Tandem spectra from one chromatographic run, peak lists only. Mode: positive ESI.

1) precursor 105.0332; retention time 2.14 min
77.040 (157)
105.034 (1000)

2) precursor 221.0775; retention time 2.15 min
105.022 (29)
167.068 (70)
185.047 (74)
202.031 (89)
209.004 (88)
215.027 (193)
221.075 (1000)

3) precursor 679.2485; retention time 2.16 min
337.103 (587)
338.100 (127)
365.136 (1000)
366.139 (223)
367.135 (72)

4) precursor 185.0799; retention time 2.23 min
93.067 (91)
98.067 (98)
125.058 (215)
131.067 (135)
138.125 (65)
142.053 (129)
153.051 (289)
154.066 (115)
169.068 (135)
185.077 (1000)

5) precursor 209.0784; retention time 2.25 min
105.031 (166)
149.055 (261)
175.115 (63)
178.046 (75)
179.032 (78)
182.057 (69)
190.120 (82)
191.073 (68)
194.059 (221)
209.078 (1000)

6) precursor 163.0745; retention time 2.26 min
105.028 (1000)

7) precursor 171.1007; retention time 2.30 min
125.100 (981)
148.020 (691)
149.970 (945)
153.078 (891)
154.094 (1000)

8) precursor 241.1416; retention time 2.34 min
107.085 (112)
109.058 (156)
121.059 (116)
155.073 (112)
163.070 (146)
164.077 (208)
171.181 (133)
207.133 (129)
225.144 (143)
241.139 (1000)

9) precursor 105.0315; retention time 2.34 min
104.071 (200)
105.033 (1000)
105.053 (304)
105.248 (64)

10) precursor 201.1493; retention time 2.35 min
100.030 (741)
123.073 (815)
126.056 (519)
159.079 (803)
166.141 (716)
183.117 (1000)
185.112 (938)

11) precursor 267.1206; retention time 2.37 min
171.071 (304)
187.066 (376)
227.206 (247)
234.039 (263)
249.113 (1000)
249.161 (309)
250.124 (469)
251.066 (242)
251.164 (284)
265.152 (526)

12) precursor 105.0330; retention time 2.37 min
77.043 (194)
105.033 (1000)

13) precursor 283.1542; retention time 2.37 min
85.105 (476)
129.080 (421)
139.114 (415)
153.123 (347)
169.070 (561)
195.185 (347)
247.235 (384)
265.135 (1000)
265.253 (482)
275.098 (494)

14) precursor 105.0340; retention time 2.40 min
104.995 (130)
105.034 (1000)
105.054 (164)
105.074 (452)

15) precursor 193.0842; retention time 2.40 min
142.092 (291)
170.953 (219)
176.073 (263)
179.069 (323)
182.038 (219)
193.082 (1000)

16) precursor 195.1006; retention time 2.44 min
105.064 (136)
107.054 (108)
121.093 (42)
131.166 (186)
151.035 (121)
167.035 (100)
167.064 (100)
195.097 (1000)

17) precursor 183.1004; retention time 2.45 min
93.069 (206)
108.092 (241)
125.044 (156)
141.951 (312)
158.985 (352)
159.937 (181)
159.968 (1000)
160.974 (342)
164.070 (266)
165.083 (397)

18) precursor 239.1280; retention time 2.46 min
105.021 (210)
117.090 (230)
137.137 (175)
163.072 (968)
178.097 (192)
195.096 (257)
203.100 (216)
205.105 (201)
223.141 (260)
239.124 (1000)

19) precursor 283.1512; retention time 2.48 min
97.064 (36)
143.106 (72)
163.107 (38)
183.100 (41)
247.245 (63)
265.144 (121)
265.253 (109)
281.100 (69)
281.136 (180)
283.153 (1000)

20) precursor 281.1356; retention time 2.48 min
111.114 (72)
187.109 (85)
206.037 (70)
265.125 (71)
265.151 (163)
265.252 (126)
277.048 (72)
279.161 (74)
279.242 (68)
281.134 (1000)

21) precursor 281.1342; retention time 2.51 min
111.106 (102)
111.124 (106)
153.161 (117)
185.148 (101)
188.084 (135)
201.081 (106)
213.186 (99)
241.184 (144)
265.140 (419)
281.135 (1000)

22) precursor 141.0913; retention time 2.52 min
95.085 (1000)
98.066 (252)
113.961 (173)
141.093 (610)

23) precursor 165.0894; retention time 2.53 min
105.031 (151)
109.062 (54)
144.000 (54)
147.045 (60)
147.080 (22)
155.163 (9)
165.087 (1000)

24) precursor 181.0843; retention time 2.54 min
97.033 (109)
97.973 (99)
121.059 (129)
121.098 (139)
123.086 (132)
135.046 (112)
150.953 (57)
159.941 (97)
165.086 (127)
181.082 (1000)

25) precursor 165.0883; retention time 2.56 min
105.028 (237)
109.066 (129)
163.033 (141)
165.090 (1000)

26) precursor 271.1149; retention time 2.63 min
99.047 (308)
183.097 (209)
221.044 (209)
233.077 (209)
235.145 (213)
247.006 (475)
247.028 (1000)
254.141 (243)
265.008 (289)
269.140 (300)

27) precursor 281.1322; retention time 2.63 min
97.103 (595)
111.079 (579)
160.992 (595)
175.085 (537)
185.157 (727)
231.035 (984)
231.059 (984)
249.056 (1000)
263.129 (653)
265.149 (711)

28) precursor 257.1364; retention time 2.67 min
105.033 (773)
163.079 (490)
167.075 (481)
187.122 (717)
192.115 (632)
197.084 (556)
209.117 (509)
223.067 (613)
239.132 (1000)
240.170 (585)

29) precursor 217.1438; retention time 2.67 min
105.032 (286)
125.072 (207)
158.082 (233)
160.988 (142)
174.080 (218)
191.065 (133)
199.115 (165)
204.053 (215)
205.015 (201)
217.144 (1000)

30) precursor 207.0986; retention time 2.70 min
97.026 (95)
111.046 (71)
121.094 (60)
149.002 (53)
161.100 (72)
161.131 (51)
174.069 (44)
189.062 (69)
190.087 (54)
207.096 (1000)

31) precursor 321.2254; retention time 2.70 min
98.111 (174)
107.083 (225)
109.103 (192)
125.100 (223)
143.110 (1000)
145.048 (153)
159.949 (124)
161.113 (311)
162.093 (171)
217.081 (176)

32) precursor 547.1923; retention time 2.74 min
163.083 (32)
181.048 (37)
233.080 (151)
337.014 (48)
337.103 (1000)
338.065 (58)
338.105 (294)
365.134 (42)
545.176 (45)
545.217 (76)

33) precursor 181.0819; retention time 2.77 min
105.007 (55)
105.026 (67)
107.079 (71)
131.977 (50)
145.023 (87)
154.061 (62)
155.070 (102)
159.954 (56)
159.969 (82)
181.084 (1000)

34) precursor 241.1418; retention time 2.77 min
98.086 (312)
99.042 (733)
125.099 (1000)
141.097 (292)
167.070 (416)
205.198 (366)
207.103 (297)
215.057 (401)
218.950 (342)
225.113 (574)

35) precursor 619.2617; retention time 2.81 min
193.084 (122)
203.042 (138)
307.142 (329)
311.150 (234)
337.101 (299)
338.104 (172)
349.108 (176)
365.142 (147)
473.190 (153)
619.260 (1000)

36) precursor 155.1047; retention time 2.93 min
91.050 (168)
95.028 (141)
95.079 (162)
95.090 (175)
97.105 (189)
97.995 (158)
114.132 (67)
127.133 (71)
153.003 (165)
155.108 (1000)

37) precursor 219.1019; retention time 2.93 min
100.958 (66)
105.032 (71)
107.030 (60)
139.062 (60)
170.060 (66)
174.058 (95)
178.997 (65)
189.081 (70)
201.083 (138)
219.101 (1000)

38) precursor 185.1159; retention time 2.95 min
125.986 (61)
127.095 (68)
142.134 (69)
148.079 (59)
163.110 (77)
167.061 (61)
167.097 (48)
167.147 (47)
169.090 (123)
185.113 (1000)

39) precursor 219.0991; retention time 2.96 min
105.032 (862)
113.052 (413)
158.074 (353)
159.085 (347)
160.987 (509)
186.045 (443)
198.022 (407)
201.150 (587)
202.078 (401)
215.019 (1000)

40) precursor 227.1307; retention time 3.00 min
95.085 (81)
119.077 (74)
127.109 (126)
149.062 (76)
189.119 (111)
191.143 (169)
209.151 (260)
210.164 (83)
215.062 (76)
227.129 (1000)

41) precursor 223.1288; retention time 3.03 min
92.891 (68)
97.062 (97)
141.126 (64)
147.119 (70)
189.095 (57)
192.036 (51)
205.125 (70)
207.120 (53)
219.036 (51)
223.129 (1000)

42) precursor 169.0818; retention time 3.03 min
109.068 (82)
123.081 (107)
125.989 (102)
139.101 (97)
151.094 (29)
151.116 (74)
169.085 (1000)

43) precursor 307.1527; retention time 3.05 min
93.071 (53)
107.088 (61)
109.030 (60)
109.068 (75)
122.036 (54)
149.095 (54)
153.037 (46)
200.994 (43)
247.048 (46)
307.150 (1000)

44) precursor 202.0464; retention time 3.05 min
159.108 (130)
165.087 (313)
174.143 (228)
177.118 (211)
183.133 (557)
191.029 (297)
202.045 (1000)

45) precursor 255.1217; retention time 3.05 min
124.125 (642)
149.057 (852)
163.069 (765)
169.082 (654)
171.107 (815)
181.126 (691)
193.115 (654)
197.124 (1000)
219.146 (642)
221.117 (778)

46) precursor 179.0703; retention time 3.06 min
115.036 (126)
121.097 (144)
163.135 (190)
164.129 (63)
179.067 (1000)

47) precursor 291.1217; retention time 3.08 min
101.092 (101)
167.057 (146)
175.060 (91)
211.127 (101)
220.129 (115)
229.187 (85)
262.085 (89)
264.089 (111)
289.092 (91)
291.118 (1000)

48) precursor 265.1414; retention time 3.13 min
167.104 (15)
173.065 (21)
189.127 (13)
190.062 (12)
205.087 (30)
209.115 (14)
229.141 (11)
249.114 (16)
249.145 (23)
265.141 (1000)

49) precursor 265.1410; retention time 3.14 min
161.064 (13)
173.051 (16)
174.056 (13)
187.067 (18)
205.086 (19)
209.119 (25)
249.115 (63)
249.150 (18)
263.121 (27)
265.141 (1000)

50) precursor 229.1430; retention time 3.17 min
95.088 (71)
109.094 (97)
121.107 (85)
125.104 (115)
155.093 (78)
155.112 (145)
173.124 (98)
211.107 (85)
213.138 (76)
229.144 (1000)

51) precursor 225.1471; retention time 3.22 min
93.071 (89)
99.042 (144)
107.076 (92)
179.119 (87)
195.144 (101)
207.133 (159)
208.141 (169)
209.117 (85)
209.146 (85)
225.143 (1000)

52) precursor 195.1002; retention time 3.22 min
105.036 (116)
107.087 (108)
123.123 (70)
167.111 (116)
169.120 (124)
176.113 (74)
195.097 (1000)

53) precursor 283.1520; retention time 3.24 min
99.068 (188)
107.086 (193)
139.117 (361)
179.103 (226)
215.028 (239)
265.248 (620)
266.256 (239)
267.059 (236)
281.182 (196)
283.151 (1000)

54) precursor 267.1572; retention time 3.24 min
167.067 (666)
190.076 (653)
205.194 (946)
207.149 (827)
223.128 (880)
227.060 (747)
245.051 (813)
245.065 (786)
249.108 (1000)
249.149 (919)

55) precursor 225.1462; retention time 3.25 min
105.036 (78)
109.067 (92)
127.078 (77)
137.101 (75)
147.020 (89)
161.093 (108)
207.116 (84)
209.142 (99)
209.182 (100)
225.144 (1000)

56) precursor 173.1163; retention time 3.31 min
95.081 (155)
109.099 (288)
110.095 (122)
119.082 (159)
122.026 (66)
136.088 (164)
140.083 (164)
155.111 (506)
173.120 (1000)

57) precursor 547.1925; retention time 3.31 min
181.050 (31)
233.075 (123)
335.154 (37)
337.016 (36)
337.104 (1000)
338.091 (112)
338.112 (105)
339.117 (56)

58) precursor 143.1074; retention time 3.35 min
97.063 (86)
97.097 (138)
97.945 (93)
101.090 (93)
107.073 (76)
125.099 (945)
126.085 (85)
126.105 (119)
131.947 (66)
143.110 (1000)

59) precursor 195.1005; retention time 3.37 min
81.064 (98)
119.081 (81)
135.042 (103)
160.993 (96)
176.053 (105)
177.155 (57)
191.051 (107)
195.098 (1000)

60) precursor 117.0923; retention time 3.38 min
75.047 (17)
83.064 (23)
87.025 (17)
87.045 (45)
89.063 (139)
117.092 (1000)

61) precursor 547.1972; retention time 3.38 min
233.040 (42)
233.076 (206)
307.148 (33)
335.147 (47)
337.102 (1000)
337.164 (43)
337.208 (32)
338.110 (331)
339.122 (63)
367.210 (57)

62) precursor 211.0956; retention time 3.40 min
96.056 (73)
104.999 (53)
105.034 (444)
106.030 (76)
144.012 (55)
149.025 (55)
149.061 (1000)
150.065 (328)
199.067 (50)
211.093 (517)

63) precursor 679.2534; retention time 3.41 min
335.180 (56)
337.106 (574)
338.105 (94)
351.173 (70)
351.213 (176)
365.134 (1000)
365.198 (47)
366.144 (219)
367.084 (38)
367.176 (44)

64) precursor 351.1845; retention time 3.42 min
196.134 (67)
235.092 (225)
293.128 (114)
307.152 (162)
329.127 (77)
335.168 (67)
349.117 (73)
349.165 (439)
349.206 (126)
351.187 (1000)

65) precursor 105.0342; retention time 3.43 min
103.054 (124)
105.033 (1000)

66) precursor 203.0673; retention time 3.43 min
99.085 (107)
106.029 (90)
111.107 (94)
117.086 (122)
122.032 (115)
187.101 (48)
203.065 (1000)

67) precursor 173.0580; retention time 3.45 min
95.086 (127)
99.082 (114)
105.069 (127)
123.084 (143)
150.012 (187)
155.113 (187)
173.060 (1000)

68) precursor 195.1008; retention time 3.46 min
172.962 (129)
177.091 (111)
177.134 (95)
195.099 (1000)

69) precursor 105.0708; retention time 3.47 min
105.003 (50)
105.034 (466)
105.072 (1000)

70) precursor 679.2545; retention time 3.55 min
337.027 (31)
337.104 (591)
338.104 (101)
339.112 (49)
365.060 (36)
365.137 (1000)
365.198 (41)
366.139 (148)
367.139 (38)

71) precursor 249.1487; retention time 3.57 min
97.069 (611)
143.104 (559)
165.112 (624)
187.093 (649)
192.088 (611)
195.160 (805)
207.099 (767)
222.105 (1000)
230.127 (857)
232.082 (922)

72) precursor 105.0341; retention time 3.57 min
105.035 (1000)
105.063 (160)

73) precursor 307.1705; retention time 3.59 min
107.050 (362)
131.053 (180)
133.074 (163)
173.090 (229)
187.092 (134)
187.108 (130)
213.130 (194)
289.178 (132)
291.181 (163)
307.168 (1000)

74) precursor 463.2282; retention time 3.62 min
107.050 (438)
233.080 (648)
263.094 (427)
265.127 (443)
281.162 (1000)
283.169 (713)
283.191 (438)
307.174 (648)
374.173 (497)
409.175 (692)

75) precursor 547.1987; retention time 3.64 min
233.081 (179)
234.085 (39)
335.186 (35)
337.105 (1000)
338.096 (126)
339.111 (31)

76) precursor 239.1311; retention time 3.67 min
97.107 (184)
105.033 (432)
121.090 (160)
161.061 (193)
163.075 (1000)
177.083 (199)
179.105 (211)
183.077 (187)
198.109 (190)
221.099 (175)

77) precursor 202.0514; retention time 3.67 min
95.089 (173)
97.062 (123)
97.102 (100)
127.079 (114)
137.099 (121)
141.081 (162)
181.068 (139)
183.100 (141)
184.102 (105)
202.049 (1000)

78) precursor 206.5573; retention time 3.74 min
105.031 (1000)
149.086 (290)
166.117 (170)
178.970 (520)
187.093 (440)
189.086 (340)
192.073 (400)

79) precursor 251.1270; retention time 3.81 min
118.075 (108)
124.091 (99)
145.034 (108)
163.076 (67)
165.129 (88)
205.144 (85)
207.061 (125)
230.042 (86)
247.091 (67)
251.126 (1000)

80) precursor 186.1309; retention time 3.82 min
99.080 (192)
121.069 (154)
136.088 (199)
143.110 (212)
158.121 (163)
163.117 (1000)
169.125 (231)
181.111 (179)
181.126 (375)
186.127 (237)

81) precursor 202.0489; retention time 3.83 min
87.006 (97)
97.105 (177)
105.036 (131)
106.018 (93)
107.083 (118)
125.094 (139)
141.064 (118)
155.044 (95)
160.091 (105)
202.050 (1000)

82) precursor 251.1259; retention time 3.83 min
97.094 (650)
98.072 (1000)
121.105 (805)
145.072 (740)
172.961 (805)
189.053 (650)
191.106 (805)
211.106 (663)
233.165 (909)
235.143 (728)

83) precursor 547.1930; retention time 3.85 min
233.075 (269)
319.149 (34)
337.102 (1000)
338.109 (189)
339.077 (40)
339.108 (34)
355.216 (37)
527.320 (31)

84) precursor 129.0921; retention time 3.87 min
111.080 (52)
129.093 (1000)

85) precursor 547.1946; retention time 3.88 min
233.027 (44)
233.076 (177)
234.077 (36)
337.019 (39)
337.104 (1000)
338.110 (139)
339.104 (50)

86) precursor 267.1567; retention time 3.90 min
135.124 (826)
175.063 (826)
177.122 (1000)
195.132 (977)
196.093 (791)
207.135 (675)
237.127 (803)
243.101 (872)
247.254 (686)
249.130 (803)

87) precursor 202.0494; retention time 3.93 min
93.074 (125)
99.987 (139)
107.085 (106)
166.092 (103)
183.131 (201)
198.008 (139)
202.050 (1000)

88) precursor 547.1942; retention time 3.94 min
233.074 (135)
261.087 (30)
335.158 (32)
337.001 (34)
337.105 (1000)
338.042 (34)
338.107 (339)
339.116 (47)

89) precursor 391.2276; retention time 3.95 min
149.028 (401)
204.130 (278)
227.131 (401)
231.119 (467)
233.055 (318)
233.073 (679)
245.119 (368)
373.218 (1000)
374.223 (368)
389.196 (569)

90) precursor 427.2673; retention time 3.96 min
163.149 (15)
194.165 (17)
205.070 (14)
271.085 (14)
277.222 (14)
288.131 (14)
375.263 (15)
408.252 (16)
425.229 (31)
427.265 (1000)

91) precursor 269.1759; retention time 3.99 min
83.035 (483)
106.040 (581)
141.094 (518)
145.043 (455)
149.132 (567)
159.117 (546)
207.105 (420)
251.197 (1000)
252.163 (518)
252.203 (525)

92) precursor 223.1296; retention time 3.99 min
109.102 (54)
149.097 (59)
167.018 (58)
168.042 (43)
182.977 (62)
183.072 (53)
207.141 (45)
208.036 (55)
219.159 (69)
223.131 (1000)

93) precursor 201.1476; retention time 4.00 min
93.068 (718)
105.062 (539)
105.097 (680)
136.107 (474)
137.135 (769)
156.145 (462)
159.988 (308)
167.145 (1000)
176.969 (705)
182.132 (667)

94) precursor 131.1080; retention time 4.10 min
86.098 (165)
89.043 (92)
89.059 (262)
95.082 (139)
113.051 (126)
131.110 (1000)

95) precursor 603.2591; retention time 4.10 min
261.110 (324)
262.108 (52)
365.136 (1000)
366.140 (203)
367.192 (32)

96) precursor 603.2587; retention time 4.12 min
261.109 (451)
262.110 (101)
365.137 (1000)
366.130 (167)
366.144 (192)
367.123 (43)
367.164 (40)

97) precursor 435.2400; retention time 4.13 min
163.074 (491)
164.073 (407)
261.093 (916)
320.147 (379)
333.106 (355)
361.160 (491)
381.231 (327)
401.204 (752)
433.207 (528)
433.250 (1000)

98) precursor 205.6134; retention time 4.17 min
91.030 (237)
124.106 (283)
148.066 (222)
164.047 (217)
177.052 (303)
179.043 (348)
187.139 (364)
189.130 (247)
203.097 (1000)
203.120 (394)

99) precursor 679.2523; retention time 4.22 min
337.032 (36)
337.106 (686)
338.107 (85)
351.192 (55)
351.215 (49)
353.234 (57)
365.134 (1000)
365.197 (48)
366.062 (36)
366.141 (269)

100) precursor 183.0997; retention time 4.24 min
101.040 (181)
108.056 (102)
121.107 (229)
141.965 (205)
159.909 (166)
159.977 (678)
165.096 (199)
166.096 (172)
176.980 (154)
183.102 (1000)

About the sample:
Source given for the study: environmental samples
Mass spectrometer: maXis
Material: soil swab near human cadaver
Method: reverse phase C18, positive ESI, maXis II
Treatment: cadaver decomposition
Setting: semi-arid steppe facility
Study: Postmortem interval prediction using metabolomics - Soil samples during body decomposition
